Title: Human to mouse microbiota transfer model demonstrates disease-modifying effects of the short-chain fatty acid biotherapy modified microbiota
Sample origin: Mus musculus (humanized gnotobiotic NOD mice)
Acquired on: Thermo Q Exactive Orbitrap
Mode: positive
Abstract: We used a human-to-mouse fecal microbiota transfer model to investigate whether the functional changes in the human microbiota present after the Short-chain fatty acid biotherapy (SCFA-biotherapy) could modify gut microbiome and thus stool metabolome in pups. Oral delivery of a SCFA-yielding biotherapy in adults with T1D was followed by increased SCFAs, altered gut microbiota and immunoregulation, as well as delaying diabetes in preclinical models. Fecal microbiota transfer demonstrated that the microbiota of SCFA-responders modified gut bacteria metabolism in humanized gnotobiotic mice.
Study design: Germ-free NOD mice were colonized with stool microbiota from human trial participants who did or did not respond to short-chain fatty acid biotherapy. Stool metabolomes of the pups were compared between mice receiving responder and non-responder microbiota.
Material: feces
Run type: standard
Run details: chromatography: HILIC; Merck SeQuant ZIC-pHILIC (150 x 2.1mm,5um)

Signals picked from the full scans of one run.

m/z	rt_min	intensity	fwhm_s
89.0710	20.69	7.9e5	9
413.7913	20.70	1.6e5	21
175.1572	20.72	2.8e5	6
175.1238	20.72	2.2e5	10
340.2941	20.72	2.0e5	5
175.0846	20.74	1.1e5	6
175.1605	20.75	3.7e5	13
175.1192	20.75	2.6e5	18
105.1105	20.75	2.3e5	20
130.0865	20.77	7.9e5	15
130.1229	20.77	3.1e5	12
252.1445	20.77	1.7e5	125
176.1416	20.78	3.2e5	12
359.2346	20.78	2.1e5	33
245.1865	20.80	2.0e5	127
352.2537	20.80	1.8e5	36
197.1268	20.80	1.5e5	13
89.0711	20.82	7.5e5	10
175.1287	20.82	3.7e5	13
175.1695	20.82	3.1e5	16
175.1154	20.82	3.1e5	8
386.2335	20.82	2.1e5	12
175.1653	20.82	1.6e5	14
340.1814	20.82	1.6e5	9
474.8059	20.82	1.2e5	24
122.0065	20.83	1.4e5	119
102.0341	20.83	1.3e5	26
158.1180	20.85	1.6e5	19
147.1688	20.85	1.5e5	130
142.1170	20.93	1.5e5	72
136.9501	20.94	3.5e5	447
123.0405	20.96	7.0e5	616
308.8863	20.96	3.2e5	318
470.7814	20.96	1.2e5	22
472.3780	20.96	1.1e5	18
355.2232	20.98	2.0e5	22
89.1075	21.01	5.5e5	89
268.1111	21.01	1.8e5	32
339.8703	21.06	1.3e5	62
189.1602	21.09	4.2e5	11
